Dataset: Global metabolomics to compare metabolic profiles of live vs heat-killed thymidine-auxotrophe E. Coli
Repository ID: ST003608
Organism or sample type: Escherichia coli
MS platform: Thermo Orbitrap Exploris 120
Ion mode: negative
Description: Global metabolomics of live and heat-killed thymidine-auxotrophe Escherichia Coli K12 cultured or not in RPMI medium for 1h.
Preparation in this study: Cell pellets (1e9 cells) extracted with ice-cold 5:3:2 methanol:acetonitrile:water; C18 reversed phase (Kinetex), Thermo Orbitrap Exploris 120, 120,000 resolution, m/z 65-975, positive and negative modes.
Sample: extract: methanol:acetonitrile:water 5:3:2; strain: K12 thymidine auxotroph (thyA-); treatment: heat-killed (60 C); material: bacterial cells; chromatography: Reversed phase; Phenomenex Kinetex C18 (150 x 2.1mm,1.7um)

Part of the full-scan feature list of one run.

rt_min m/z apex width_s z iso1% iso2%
1.73 360.239 6.5e4 1 - - -
1.73 115.921 8.9e4 9 - - -
1.74 207.012 3.3e5 1 1 10 -
1.74 178.067 1.5e5 1 - - -
1.74 231.124 6.3e4 2 - - -
1.74 200.020 6.1e4 2 - - -
1.74 256.155 5.6e4 2 - - -
1.74 171.103 7.2e5 6 - - -
1.74 236.971 5.1e5 68 - - -
1.74 145.043 4.5e5 2 1 11 -
1.74 182.010 2.7e5 2 - - -
1.74 243.124 1.9e5 8 1 14 -
1.74 157.087 1.4e5 11 - - -
1.75 212.979 6.1e5 1 - - -
1.75 361.150 5.1e5 1 1 23 -
1.75 112.986 3.6e5 3 - - -
1.75 173.118 3.0e5 3 - - -
1.75 159.103 1.5e5 4 - - -
1.75 287.150 1.4e5 4 - - -
1.75 185.075 1.2e5 2 - - -
1.75 183.005 1.0e5 2 - - -
1.75 241.996 9.8e4 2 - - -
1.75 209.095 9.2e4 1 - - -
1.75 213.015 9.1e4 2 - - -
1.75 231.160 7.7e4 2 - - -
1.75 177.903 6.8e4 4 - - -
1.75 183.103 2.3e5 3 - - -
1.75 403.197 1.0e5 2 - - -
1.75 119.947 8.4e4 11 - - -
1.75 213.880 7.1e4 4 - - -
1.75 162.839 6.3e4 4 - - -
1.75 99.926 6.3e4 9 - - -
1.76 214.145 4.0e5 1 1 11 -
1.76 106.041 1.4e5 6 - - -
1.76 280.000 7.4e4 2 - - -
1.76 172.106 6.9e4 6 - - -
1.76 359.974 6.4e4 1 - - -
1.76 357.977 1.5e5 8 - - -
1.76 227.041 1.3e5 4 - - -
1.76 192.083 1.1e5 2 - - -
1.76 213.113 9.9e4 7 - - -
1.76 213.025 7.9e4 2 - - -
1.77 136.892 2.0e5 3 - - -
1.77 262.033 9.7e4 2 - - -
1.77 173.037 7.8e4 1 - - -
1.77 255.124 7.4e4 5 - - -
1.77 341.160 8.7e4 3 - - -
1.77 157.069 6.4e4 5 - - -
1.78 101.024 3.2e5 10 - - -
1.78 383.044 3.1e5 3 - - -
1.78 326.125 2.5e5 2 - - -
1.78 227.129 2.4e5 7 - - -
1.78 541.229 2.1e5 1 - - -
1.78 289.129 2.1e5 2 - - -
1.78 257.139 2.0e5 5 - - -
1.78 213.026 1.4e5 1 - - -
1.78 176.970 1.4e5 63 - - -
1.78 241.057 1.1e5 3 - - -
1.78 147.019 1.1e5 26 - - -
1.78 96.020 1.1e5 7 - - -
1.78 201.077 1.0e5 4 - - -
1.78 273.134 9.9e4 10 - - -
1.78 101.061 9.1e4 21 - - -
1.78 73.029 8.2e4 2 - - -
1.78 71.014 7.4e4 3 - - -
1.78 277.034 6.8e4 1 - - -
1.78 209.112 6.1e4 4 - - -
1.78 236.096 7.0e5 1 - - -
1.78 487.183 4.0e5 2 - - -
1.78 158.939 3.7e5 2 - - -
1.78 400.057 3.6e5 1 - - -
1.78 89.024 3.6e5 13 - - -
1.78 85.029 3.5e5 2 - - -
1.78 386.042 3.4e5 2 - - -
1.78 70.780 3.1e5 1 - - -
1.78 325.075 2.9e5 2 - - -
1.78 399.060 2.6e5 1 - - -
1.78 387.166 2.5e5 1 - - -
1.78 234.064 2.2e5 2 - - -
1.78 115.040 2.2e5 15 - - -
1.78 93.021 2.0e5 29 - - -
1.78 171.066 2.0e5 2 - - -
1.78 82.281 1.9e5 1 - - -
1.78 335.090 1.9e5 1 - - -
1.78 505.208 1.9e5 1 - - -
1.78 366.041 1.9e5 2 - - -
1.78 201.026 1.7e5 38 - - -
1.78 497.188 1.7e5 2 - - -
1.78 373.150 1.6e5 2 - - -
1.78 242.070 1.4e5 1 - - -
1.78 290.028 1.4e5 4 - - -
1.78 177.094 1.3e5 3 - - -
1.78 187.010 1.3e5 65 - - -
1.78 285.134 1.3e5 6 - - -
1.78 224.057 1.3e5 2 - - -
1.78 211.134 1.3e5 3 - - -
1.78 79.774 1.3e5 1 - - -
1.78 85.785 1.2e5 1 - - -
1.78 73.030 1.2e5 1 - - -
1.78 161.046 1.1e5 3 - - -
1.78 376.013 1.1e5 1 - - -
1.78 461.167 1.0e5 2 - - -
1.78 401.055 1.0e5 1 - - -
1.78 381.048 9.6e4 6 - - -
1.78 305.124 9.4e4 3 - - -
1.78 213.186 8.4e4 6 - - -
1.78 71.013 7.5e4 2 - - -
1.78 357.192 7.3e4 2 - - -
1.78 380.051 4.4e5 3 - - -
1.78 185.082 3.9e5 3 - - -
1.78 188.972 2.1e5 18 - - -
1.78 351.052 2.0e5 3 - - -
1.78 417.213 1.9e5 2 - - -
1.78 356.016 1.9e5 5 - - -
1.78 385.044 1.7e5 2 - - -
1.78 297.171 1.6e5 3 - - -
1.78 247.072 1.4e5 2 - - -
1.78 203.093 1.1e5 3 - - -
1.78 145.027 1.0e5 12 - - -
1.78 351.106 8.4e4 2 - - -
1.78 227.092 8.1e4 3 - - -
1.78 128.010 7.2e4 9 - - -
1.78 531.189 7.2e4 2 - - -
1.78 169.832 5.6e4 1 - - -
1.79 189.077 4.4e5 1 - - -
1.79 173.118 3.8e5 2 - - -
1.79 342.001 2.2e5 5 - - -
1.79 175.080 2.0e5 4 - - -
1.79 687.272 1.9e5 1 - - -
1.79 241.574 1.7e5 2 - - -
1.79 100.934 1.5e5 7 - - -
1.79 377.076 1.3e5 4 - - -
1.79 483.152 1.1e5 3 - - -
1.79 229.108 1.0e5 8 - - -
1.79 143.071 1.0e5 20 - - -
1.79 303.145 1.0e5 5 - - -
1.79 109.016 9.9e4 22 - - -
1.79 321.082 8.6e4 2 - - -
1.79 641.091 7.4e4 3 - - -
1.79 302.099 7.2e4 3 - - -
1.79 568.051 6.6e4 4 - - -
1.79 123.019 5.8e4 4 - - -
1.79 187.134 6.0e5 1 - - -
1.79 257.103 3.8e5 4 - - -
1.79 245.139 2.4e5 3 - - -
1.79 281.143 2.0e5 2 - - -
1.79 118.927 1.3e5 4 - - -
1.79 223.064 1.2e5 6 - - -
1.79 217.010 1.1e5 1 - - -
1.79 382.047 9.8e4 3 - - -
1.79 262.033 8.8e4 2 - - -
1.79 268.072 8.1e4 4 - - -
1.79 414.995 7.8e4 4 - - -
1.79 97.041 7.8e4 3 - - -
1.79 411.187 5.9e4 1 - - -
1.80 112.986 6.5e5 12 - - -
1.80 267.073 5.0e5 6 - - -
1.80 249.078 4.7e5 2 2 31 -
1.80 167.834 4.0e5 12 - - -
1.80 87.009 3.4e5 4 - - -
1.80 169.834 3.2e5 1 - - -
1.80 519.149 2.7e5 2 - - -
1.80 192.856 1.4e5 5 - - -
1.80 289.166 1.0e5 4 - - -
1.80 306.991 1.0e5 10 - - -
1.80 209.085 8.6e4 2 - - -
1.80 488.184 7.4e4 2 - - -
1.80 71.271 6.6e4 5 - - -
1.80 497.167 6.5e5 2 1 24 -
1.80 300.043 6.1e5 5 1 15 -
1.80 302.073 5.4e5 6 - - -
1.80 149.061 3.0e5 4 - - -
1.80 363.061 2.5e5 3 - - -
1.80 301.166 2.4e5 2 - - -
1.80 242.078 2.2e5 6 - - -
1.80 281.088 1.9e5 6 - - -
1.80 331.972 1.8e5 6 - - -
1.80 241.108 1.7e5 2 - - -
1.80 363.943 1.7e5 6 - - -
1.80 242.074 1.5e5 5 - - -
1.80 113.061 1.2e5 8 - - -
1.80 269.139 1.0e5 7 - - -
1.80 205.110 1.0e5 2 - - -
1.80 222.070 1.0e5 5 - - -
1.80 436.988 9.5e4 4 - - -
1.80 357.025 9.1e4 4 - - -
1.80 425.203 7.1e4 3 - - -
1.80 195.103 6.4e4 2 - - -
1.80 144.923 5.8e4 2 - - -
1.80 375.042 5.3e4 4 - - -
1.81 261.026 2.7e5 9 - - -
1.81 129.056 2.1e5 6 - - -
1.81 190.859 2.0e5 7 - - -
1.81 136.048 1.8e5 3 - - -
1.81 118.927 1.8e5 2 - - -
1.81 367.032 1.4e5 5 - - -
1.81 223.101 9.8e4 5 - - -
1.81 188.137 9.1e4 3 - - -
1.81 76.969 7.2e4 7 - - -
1.81 121.030 7.5e5 5 - - -
1.81 255.088 3.5e5 2 2 48 -
1.81 279.048 3.4e5 5 - - -
1.81 151.040 1.7e5 6 - - -
1.81 279.127 1.3e5 5 - - -
1.81 259.191 1.2e5 4 - - -
1.81 317.125 8.9e4 4 - - -
1.81 261.098 6.3e4 3 - - -
1.82 431.229 4.8e5 2 1 24 -
1.82 229.145 4.4e5 3 1 17 -
1.82 317.161 1.8e5 4 - - -
1.82 355.018 1.8e5 5 - - -
1.82 434.991 1.4e5 2 - - -
1.82 321.081 1.3e5 4 - - -
1.82 412.999 1.1e5 4 - - -
1.82 347.047 9.8e4 8 - - -
1.82 152.968 8.0e4 2 - - -
1.82 160.868 6.5e4 2 - - -
1.82 367.949 5.8e4 3 - - -
1.82 301.096 7.2e5 5 - - -
1.82 445.138 2.4e5 4 - - -
1.82 225.113 1.1e5 3 - - -
1.82 259.155 1.0e5 6 - - -
1.82 262.096 1.0e5 2 - - -
1.82 98.025 1.0e5 16 - - -
1.82 387.114 9.0e4 2 - - -
1.82 333.969 7.8e4 3 - - -
1.82 408.990 7.6e4 3 - - -
1.82 225.796 7.5e4 9 - - -
1.82 359.974 6.9e4 3 - - -
1.82 134.011 5.5e4 2 - - -
1.83 146.025 4.8e5 3 - - -
1.83 377.022 4.6e5 5 - - -
1.83 169.834 4.1e5 2 - - -
1.83 115.076 2.1e5 6 - - -
1.83 340.002 1.8e5 4 - - -
1.83 773.309 1.6e5 2 - - -
1.83 569.201 1.3e5 1 - - -
1.83 322.000 1.3e5 6 - - -
1.83 357.014 1.2e5 4 - - -
1.83 281.139 1.2e5 1 - - -
1.83 596.220 1.1e5 1 - - -
1.83 416.980 1.1e5 9 - - -
1.83 330.974 1.0e5 4 - - -
1.83 406.130 8.9e4 5 - - -
1.83 197.082 8.6e4 3 - - -
1.83 104.954 7.7e4 5 - - -
1.83 357.003 6.3e4 2 - - -
1.83 118.927 2.0e5 2 - - -
1.83 222.067 1.7e5 6 - - -
1.83 355.204 1.3e5 2 - - -
1.83 267.124 1.3e5 4 - - -
1.83 333.156 1.0e5 2 - - -
1.83 521.119 9.8e4 8 - - -
1.83 409.988 7.4e4 4 - - -
1.83 342.999 7.0e4 3 - - -
1.83 341.003 1.9e5 5 - - -
1.83 249.153 1.8e5 2 - - -
1.83 362.970 1.5e5 2 - - -
1.83 338.060 1.3e5 7 - - -
1.83 305.161 1.3e5 5 - - -
1.83 173.829 8.7e4 7 - - -
1.83 122.033 7.9e4 5 - - -
1.83 317.197 5.8e4 2 - - -
1.84 167.837 4.6e5 8 - - -
1.84 297.065 2.0e5 8 - - -
1.84 318.980 1.7e5 1 - - -
1.84 271.119 1.1e5 7 - - -
1.84 399.919 8.7e4 5 - - -
1.84 127.897 8.6e4 9 - - -
1.84 299.088 8.3e4 2 - - -
1.84 72.009 5.5e4 2 - - -
1.84 215.092 4.5e5 2 - - -
1.84 444.142 2.7e5 5 - - -
1.84 194.906 2.7e5 13 - - -
1.84 158.871 1.1e5 10 - - -
1.84 179.071 7.4e4 7 - - -
1.84 76.970 5.9e4 2 - - -
1.84 297.134 5.6e4 3 - - -
1.85 169.834 3.7e5 2 - - -
1.85 447.134 2.6e5 2 - - -
1.85 313.129 2.0e5 3 - - -
1.85 342.101 1.2e5 2 - - -
1.85 285.100 1.0e5 7 - - -
1.85 299.186 6.6e4 4 - - -
1.85 302.099 6.4e4 2 - - -
1.85 325.148 5.8e4 2 - - -
1.85 160.939 5.4e4 2 - - -
1.85 482.261 2.4e5 1 - - -
1.85 663.292 2.1e5 2 - - -
1.85 310.164 1.8e5 1 - - -
1.85 278.153 1.7e5 1 - - -
1.85 300.135 1.6e5 2 - - -
1.85 171.832 1.5e5 5 - - -
1.85 307.065 1.4e5 6 - - -
1.85 253.108 1.2e5 4 - - -
1.85 318.134 1.2e5 2 - - -
1.85 267.160 1.1e5 5 - - -
1.85 435.202 9.7e4 1 - - -
1.85 336.021 8.7e4 7 - - -
1.85 71.014 6.2e4 2 - - -
1.85 403.234 6.1e4 3 - - -
1.86 165.041 5.5e5 2 - - -
1.86 313.018 4.2e5 1 - - -
1.86 331.142 3.9e5 2 2 38 -
1.86 327.145 2.5e5 2 - - -
1.86 349.073 2.2e5 9 - - -
1.86 155.071 1.6e5 8 - - -
1.86 102.957 1.5e5 5 - - -
1.86 346.049 1.3e5 9 - - -
1.86 225.062 1.2e5 2 - - -
1.86 401.916 1.1e5 4 - - -
1.86 271.155 1.1e5 7 - - -
1.86 365.940 1.0e5 6 - - -
1.86 265.093 8.3e4 8 - - -
1.86 302.132 8.0e4 1 - - -
1.86 359.171 7.5e4 9 - - -
1.86 254.093 6.4e4 7 - - -
1.86 291.070 7.0e5 1 1 13 -
1.86 253.093 6.4e5 9 1 11 -
1.86 412.966 2.6e5 2 - - -
1.86 208.105 1.6e5 11 - - -
1.86 361.150 1.6e5 2 - - -
1.86 201.113 1.5e5 3 - - -
1.86 360.065 1.3e5 7 - - -
1.86 487.255 1.1e5 1 - - -
1.86 164.839 1.1e5 3 - - -
1.86 363.203 1.0e5 4 - - -
1.86 305.033 9.4e4 8 - - -
1.86 165.019 8.2e4 8 - - -
1.86 430.180 7.8e4 2 - - -
1.86 213.056 7.7e4 2 - - -
1.86 163.076 7.4e4 5 - - -
1.86 241.039 6.5e4 6 - - -
1.86 285.207 6.3e4 2 - - -
1.86 324.045 5.8e4 5 - - -
1.87 201.150 5.0e5 2 1 14 -
1.87 368.977 2.1e5 1 - - -
1.87 121.016 1.8e5 114 - - -
1.87 301.129 1.1e5 4 - - -
1.87 273.171 1.0e5 6 - - -
1.87 339.164 9.8e4 2 - - -
1.87 193.087 9.4e4 2 - - -
1.87 387.203 8.8e4 3 - - -
1.87 223.028 6.9e4 3 - - -
1.87 313.166 6.2e4 3 - - -
1.87 99.926 6.0e4 3 - - -
1.87 311.150 5.9e4 4 - - -
1.87 333.156 5.5e4 2 - - -
1.87 168.989 5.4e4 1 - - -
1.87 156.991 5.4e4 3 - - -
1.87 345.050 7.1e5 9 - - -
1.87 118.927 2.3e5 2 - - -
1.87 238.098 2.3e5 8 - - -
1.87 327.164 1.7e5 2 - - -
1.87 347.171 1.3e5 3 - - -
1.87 284.103 1.2e5 11 - - -
1.87 361.187 7.6e4 4 - - -
1.87 271.148 6.1e4 2 - - -
1.87 180.957 5.4e4 2 - - -
1.87 255.124 5.4e4 2 - - -
1.87 176.970 5.4e4 2 - - -
1.87 223.118 5.1e5 10 - - -
1.87 273.075 3.2e5 8 - - -
1.87 182.989 2.7e5 4 - - -
1.87 146.966 1.2e5 6 - - -
1.87 263.129 1.2e5 2 - - -
1.87 375.278 8.8e4 3 - - -
1.87 197.118 6.2e4 4 - - -
1.88 385.169 2.1e5 2 - - -
1.88 265.142 1.2e5 1 - - -
1.88 162.104 1.0e5 8 - - -
1.88 153.076 1.0e5 2 - - -
1.88 212.835 8.8e4 8 - - -
1.88 296.085 8.4e4 7 - - -
1.88 317.037 7.7e4 5 - - -
1.88 362.040 6.9e4 2 - - -
1.88 269.249 6.8e4 5 - - -
1.88 253.145 7.1e5 2 1 14 -
1.88 169.834 3.5e5 2 - - -
1.88 209.155 2.0e5 2 - - -
1.88 223.798 1.4e5 10 - - -
1.88 320.190 1.3e5 2 - - -
1.88 338.150 1.2e5 2 - - -
1.88 303.181 6.2e4 6 - - -
1.89 337.018 2.3e5 7 - - -
1.89 119.947 1.5e5 9 - - -
1.89 171.832 1.3e5 5 - - -
1.89 94.981 1.1e5 8 - - -
1.89 221.116 9.5e4 5 - - -
1.89 255.822 8.3e4 6 - - -
1.89 462.963 7.6e4 1 - - -
1.89 357.192 6.2e4 3 - - -
1.89 127.040 6.2e4 3 - - -
1.89 289.070 1.8e5 6 - - -
1.89 201.906 1.3e5 6 - - -
1.89 351.217 1.2e5 5 - - -
1.89 361.062 1.1e5 7 - - -
1.89 211.134 1.1e5 7 - - -
1.89 163.096 1.0e5 8 - - -
1.89 224.122 9.1e4 7 - - -
